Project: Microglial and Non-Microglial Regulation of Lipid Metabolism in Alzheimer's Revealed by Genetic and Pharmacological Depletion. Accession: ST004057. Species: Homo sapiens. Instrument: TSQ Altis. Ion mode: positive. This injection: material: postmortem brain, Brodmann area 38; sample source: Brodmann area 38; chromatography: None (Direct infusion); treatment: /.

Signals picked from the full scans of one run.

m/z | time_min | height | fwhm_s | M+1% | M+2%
416.2 | 0.29 | 1.2e6 | 3 | - | -
415.2 | 0.29 | 1.1e6 | 3 | - | -
490.3 | 0.29 | 3.5e5 | 12 | - | -
583.7 | 0.31 | 1.5e6 | 10 | - | -
487.3 | 0.31 | 1.1e6 | 3 | - | -
534.3 | 0.31 | 1.0e6 | 5 | - | -
364.3 | 0.31 | 9.5e5 | 6 | - | -
412.3 | 0.31 | 5.5e5 | 3 | - | -
558.6 | 0.31 | 5.1e5 | 4 | - | -
513.0 | 0.31 | 2.6e5 | 18 | - | -
478.3 | 0.32 | 6.7e5 | 10 | - | -
520.3 | 0.32 | 4.5e5 | 14 | - | -
407.2 | 0.33 | 1.1e6 | 6 | - | -
556.7 | 0.33 | 7.5e5 | 9 | - | -
546.3 | 0.35 | 2.5e6 | 4 | - | -
438.2 | 0.35 | 1.3e6 | 6 | - | -
557.5 | 0.35 | 1.1e6 | 9 | - | -
563.8 | 0.35 | 1.1e6 | 7 | - | -
571.7 | 0.35 | 9.8e5 | 8 | - | -
573.8 | 0.35 | 9.3e5 | 10 | - | -
466.1 | 0.35 | 7.4e5 | 4 | - | -
482.3 | 0.35 | 5.7e5 | 4 | - | -
423.3 | 0.36 | 2.4e6 | 3 | - | -
575.4 | 0.36 | 1.7e6 | 12 | - | -
501.3 | 0.36 | 1.5e6 | 3 | - | -
391.2 | 0.36 | 1.5e6 | 5 | - | -
260.0 | 0.36 | 9.6e5 | 20 | - | -
500.3 | 0.36 | 9.3e5 | 6 | - | -
356.2 | 0.36 | 7.3e5 | 3 | - | -
559.9 | 0.36 | 7.1e5 | 9 | - | -
549.6 | 0.36 | 6.3e5 | 8 | - | -
543.1 | 0.36 | 4.7e5 | 8 | - | -
514.9 | 0.36 | 4.6e5 | 6 | - | -
553.3 | 0.37 | 3.0e6 | 4 | - | -
323.1 | 0.37 | 2.8e6 | 3 | - | -
433.0 | 0.37 | 1.8e6 | 13 | 24 | -
424.2 | 0.37 | 1.5e6 | 3 | - | -
598.8 | 0.37 | 1.2e6 | 12 | - | -
556.0 | 0.37 | 7.8e5 | 10 | - | -
434.1 | 0.37 | 7.7e5 | 14 | - | -
446.1 | 0.37 | 6.3e5 | 4 | - | -
486.2 | 0.37 | 5.4e5 | 10 | - | -
596.4 | 0.39 | 1.6e6 | 12 | - | -
589.8 | 0.39 | 1.4e6 | 9 | - | -
582.5 | 0.39 | 1.4e6 | 13 | - | -
256.1 | 0.39 | 1.3e6 | 3 | - | -
442.2 | 0.39 | 9.6e5 | 6 | - | -
344.2 | 0.39 | 8.8e5 | 7 | - | -
539.3 | 0.39 | 6.7e5 | 6 | - | -
408.2 | 0.39 | 6.0e5 | 3 | - | -
495.2 | 0.39 | 5.5e5 | 17 | - | -
540.8 | 0.39 | 4.4e5 | 5 | - | -
526.9 | 0.39 | 2.4e5 | 8 | - | -
593.6 | 0.40 | 1.1e6 | 8 | - | -
484.3 | 0.40 | 9.7e5 | 3 | - | -
543.4 | 0.40 | 6.6e5 | 9 | - | -
444.2 | 0.40 | 3.0e5 | 19 | - | -
581.6 | 0.41 | 1.2e6 | 7 | - | -
346.2 | 0.41 | 1.0e6 | 5 | - | -
575.7 | 0.41 | 6.4e5 | 6 | - | -
375.1 | 0.43 | 2.3e6 | 3 | - | -
376.2 | 0.43 | 1.1e6 | 3 | - | -
595.6 | 0.44 | 2.2e6 | 8 | - | -
529.6 | 0.47 | 2.6e5 | 7 | - | -
562.7 | 0.48 | 4.4e5 | 3 | - | -
558.7 | 0.48 | 3.9e5 | 10 | - | -
526.6 | 0.48 | 1.5e5 | 6 | - | -
554.9 | 0.49 | 2.6e5 | 6 | - | -
573.0 | 0.51 | 5.7e5 | 9 | - | -
555.5 | 0.51 | 4.7e5 | 6 | - | -
541.8 | 0.52 | 2.1e5 | 6 | - | -
570.6 | 0.55 | 5.3e5 | 6 | - | -
572.3 | 0.56 | 5.8e5 | 6 | - | -
558.1 | 0.56 | 4.6e5 | 18 | - | -
556.2 | 0.56 | 3.4e5 | 7 | - | -
587.8 | 0.57 | 8.6e5 | 14 | - | -
583.9 | 0.57 | 8.3e5 | 14 | - | -
567.0 | 0.57 | 5.6e5 | 10 | - | -
597.9 | 0.59 | 1.0e6 | 11 | - | -
569.7 | 0.59 | 6.0e5 | 10 | - | -
540.0 | 0.59 | 1.9e5 | 10 | - | -
577.5 | 0.60 | 7.7e5 | 8 | - | -
556.7 | 0.60 | 3.1e5 | 11 | - | -
577.8 | 0.63 | 7.3e5 | 7 | - | -
540.7 | 0.63 | 2.5e5 | 9 | - | -
586.8 | 0.64 | 8.2e5 | 24 | - | -
598.9 | 0.64 | 8.1e5 | 10 | - | -
560.0 | 0.64 | 4.0e5 | 10 | - | -
560.9 | 0.64 | 3.9e5 | 7 | - | -
577.1 | 0.65 | 5.5e5 | 5 | - | -
534.7 | 0.65 | 1.2e5 | 9 | - | -
474.8 | 0.67 | 8.1e4 | 4 | - | -
552.0 | 0.68 | 5.2e5 | 6 | - | -
527.1 | 0.68 | 1.4e5 | 6 | - | -
530.1 | 0.69 | 2.9e5 | 21 | - | -
595.8 | 0.71 | 9.4e5 | 4 | - | -
533.9 | 0.71 | 1.6e5 | 6 | - | -
514.0 | 0.71 | 1.4e5 | 10 | - | -
474.0 | 0.72 | 1.1e5 | 14 | - | -
577.4 | 0.73 | 5.8e5 | 12 | - | -
598.0 | 0.82 | 8.0e5 | 5 | - | -
557.0 | 0.82 | 3.0e5 | 9 | - | -
580.2 | 0.83 | 4.1e5 | 8 | - | -
528.6 | 0.84 | 2.2e5 | 8 | - | -
589.9 | 0.87 | 4.5e5 | 8 | - | -
398.9 | 0.92 | 8.9e4 | 5 | - | -
